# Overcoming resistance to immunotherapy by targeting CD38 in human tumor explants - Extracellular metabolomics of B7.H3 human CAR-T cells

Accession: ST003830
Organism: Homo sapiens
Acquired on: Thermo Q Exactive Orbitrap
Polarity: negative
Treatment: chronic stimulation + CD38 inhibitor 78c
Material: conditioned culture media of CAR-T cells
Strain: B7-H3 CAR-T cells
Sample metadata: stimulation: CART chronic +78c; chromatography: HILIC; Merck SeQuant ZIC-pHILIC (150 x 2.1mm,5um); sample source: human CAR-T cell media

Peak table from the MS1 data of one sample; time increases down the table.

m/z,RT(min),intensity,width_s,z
135.039,11.25,3.2e5,15,-
468.067,11.25,2.8e5,14,-
338.072,11.27,1.0e6,16,1
469.063,11.27,8.0e5,17,-
141.019,11.27,4.4e5,40,-
207.023,11.27,3.4e5,17,-
348.955,11.29,3.2e5,27,-
310.988,11.31,1.8e6,29,1
306.939,11.31,7.3e5,28,1
96.977,11.31,6.4e5,72,-
309.991,11.31,5.7e5,25,-
231.109,11.31,5.4e5,13,-
99.009,11.31,4.4e5,35,-
321.046,11.31,4.3e5,14,-
392.027,11.31,3.9e5,8,-
157.123,11.31,3.4e5,409,-
417.062,11.31,2.8e5,21,-
156.030,11.33,1.9e6,14,1
201.135,11.33,9.7e5,15,-
390.954,11.33,8.3e5,28,1
346.947,11.33,6.4e5,30,-
221.030,11.33,4.3e5,27,-
313.019,11.33,3.6e5,10,-
176.020,11.33,3.3e5,9,-
200.019,11.33,3.0e5,14,-
123.902,11.33,2.9e5,62,-
172.957,11.35,1.7e6,25,-
178.050,11.35,8.8e5,12,-
273.024,11.35,4.7e5,12,-
220.976,11.35,4.6e5,13,-
363.037,11.37,4.6e5,19,-
425.038,11.38,4.9e5,8,-
131.035,11.42,1.1e6,93,-
135.025,11.42,6.6e5,20,-
387.969,11.42,3.1e5,24,-
247.045,11.42,3.0e5,13,-
184.985,11.44,2.5e6,14,1
467.044,11.44,4.6e5,10,-
267.035,11.44,3.2e5,14,-
179.019,11.44,2.7e5,16,-
428.084,11.46,2.9e6,12,1
239.003,11.46,1.1e6,37,-
432.091,11.46,3.2e5,13,-
388.965,11.48,1.2e6,22,1
201.051,11.48,9.4e5,9,-
293.051,11.48,5.0e5,23,-
341.072,11.50,6.5e5,13,1
379.050,11.50,3.1e5,13,-
204.999,11.52,8.3e5,16,1
263.040,11.52,3.0e5,33,-
129.019,11.54,1.2e6,7,-
275.088,11.54,6.5e5,9,-
213.003,11.54,5.0e5,16,-
316.980,11.54,3.8e5,27,-
455.084,11.56,2.9e6,12,1
368.059,11.56,2.3e6,11,1
454.088,11.56,7.8e5,12,-
219.562,11.58,2.6e6,12,2
334.046,11.58,4.3e5,13,-
216.051,11.60,3.0e5,16,-
335.042,11.62,1.5e6,14,-
245.030,11.62,1.1e6,15,1
178.982,11.62,1.0e6,11,-
335.006,11.62,9.8e5,8,1
257.030,11.62,9.1e5,13,1
365.081,11.62,8.8e5,12,1
275.040,11.62,6.5e5,23,-
246.991,11.62,3.3e5,13,-
177.986,11.62,2.9e5,11,-
289.067,11.62,2.9e5,11,-
334.010,11.62,2.7e5,8,-
129.019,11.64,1.4e6,18,1
302.146,11.64,1.2e6,12,1
300.949,11.64,9.7e5,11,1
222.972,11.64,5.6e5,12,-
201.004,11.66,2.8e6,12,1
242.030,11.66,2.9e5,12,-
149.009,11.68,2.5e6,11,1
139.040,11.68,8.6e5,11,-
235.045,11.70,7.7e5,18,1
201.040,11.70,3.8e5,13,-
194.905,11.72,7.3e5,34,-
263.051,11.72,6.4e5,9,-
219.062,11.72,4.8e5,8,-
258.920,11.72,3.9e5,37,-
190.035,11.72,3.4e5,9,-
230.996,11.72,2.7e5,13,-
146.046,11.74,1.3e6,11,1
265.056,11.74,6.2e5,11,-
231.941,11.74,6.1e5,14,-
246.025,11.74,3.2e5,11,-
309.046,11.74,2.9e5,18,-
317.062,11.77,2.7e5,11,-
172.958,11.79,2.6e6,33,-
208.934,11.79,1.4e6,15,-
232.924,11.79,6.5e5,27,-
233.030,11.79,5.2e5,15,-
305.051,11.79,4.4e5,15,-
286.911,11.79,3.6e5,14,-
362.084,11.81,1.8e6,17,1
154.947,11.81,7.2e5,52,-
210.931,11.81,5.7e5,14,-
312.007,11.83,1.5e6,11,-
187.024,11.83,7.0e5,15,1
244.952,11.83,3.4e5,8,-
390.981,11.85,1.8e6,9,1
389.985,11.85,4.0e5,11,-
236.023,11.85,3.5e5,8,-
236.105,11.85,2.8e5,91,-
166.975,11.87,1.4e6,11,-
345.057,11.89,4.0e5,12,-
340.930,11.89,3.8e5,8,-
204.014,11.89,3.1e5,13,-
262.952,11.91,6.7e5,7,-
366.927,11.93,1.7e6,14,1
365.930,11.93,5.1e5,13,-
321.007,11.93,2.7e5,7,-
110.970,11.95,1.5e6,6,1
617.153,11.95,1.5e6,12,1
289.948,11.95,1.3e6,13,-
305.062,11.95,1.0e6,12,1
308.072,11.95,5.2e5,11,2
219.062,11.97,4.3e5,13,-
132.995,11.99,1.2e6,9,-
128.968,11.99,7.6e5,9,1
263.051,11.99,6.5e5,12,-
138.987,11.99,6.4e5,12,-
202.941,11.99,6.1e5,8,-
204.979,11.99,4.7e5,8,-
271.937,11.99,4.1e5,15,1
402.994,11.99,4.1e5,13,-
221.938,11.99,3.6e5,8,-
131.998,11.99,3.4e5,11,-
200.965,12.01,2.7e6,9,1
209.975,12.01,2.6e6,11,-
148.954,12.01,2.2e6,8,-
298.916,12.01,1.5e6,7,-
290.946,12.01,1.4e6,11,1
269.942,12.01,9.6e5,15,-
312.942,12.01,7.5e5,8,-
186.964,12.01,6.5e5,11,-
211.971,12.01,5.4e5,11,-
228.920,12.01,4.1e5,12,-
424.919,12.01,3.5e5,8,-
272.935,12.01,2.8e5,13,-
198.954,12.03,7.8e5,54,-
192.961,12.03,3.9e5,13,-
88.985,12.05,7.6e5,8,-
314.945,12.05,4.5e5,12,-
208.937,12.07,7.2e5,5,-
320.914,12.07,2.9e5,4,-
348.916,12.09,6.3e5,17,1
194.940,12.09,4.4e5,9,-
293.051,12.11,6.2e5,15,1
272.918,12.11,4.5e5,6,-
247.056,12.11,3.5e5,8,-
252.914,12.13,1.8e6,8,-
217.035,12.13,6.2e5,18,1
98.967,12.13,4.4e5,92,-
352.832,12.13,3.0e5,17,-
204.998,12.15,3.6e5,9,-
351.037,12.15,3.3e5,11,-
195.926,12.17,1.2e6,11,-
232.883,12.17,9.8e5,14,-
314.876,12.17,6.8e5,14,-
292.894,12.17,6.2e5,12,-
391.018,12.17,5.3e5,11,1
434.825,12.17,3.5e5,14,-
175.937,12.17,2.8e5,9,-
176.916,12.19,1.6e6,11,-
268.996,12.19,1.1e6,12,-
97.959,12.19,1.1e6,11,-
218.905,12.19,9.1e5,14,-
236.883,12.19,6.0e5,12,-
280.890,12.19,3.0e5,11,-
85.029,12.21,1.6e6,7,1
138.970,12.21,1.6e6,11,-
254.894,12.21,4.9e5,11,-
314.863,12.23,1.0e6,12,1
194.936,12.23,5.3e5,12,-
434.812,12.23,3.5e5,14,-
288.986,12.25,1.5e6,12,1
191.012,12.25,1.1e6,14,-
230.999,12.25,6.4e5,13,1
217.016,12.25,6.2e5,14,-
296.972,12.25,4.4e5,11,-
134.916,12.25,3.8e5,15,-
293.175,12.27,2.1e6,209,1
130.087,12.27,1.1e6,59,-
272.077,12.27,6.5e5,16,1
96.964,12.27,6.3e5,11,-
391.032,12.27,6.0e5,7,-
85.029,12.29,2.2e6,8,-
336.858,12.29,1.9e6,17,-
212.989,12.29,7.9e5,13,1
456.807,12.29,5.6e5,18,-
293.996,12.31,2.0e6,13,-
402.010,12.31,5.9e5,13,1
75.009,12.31,4.7e5,133,-
115.040,12.31,4.2e5,86,-
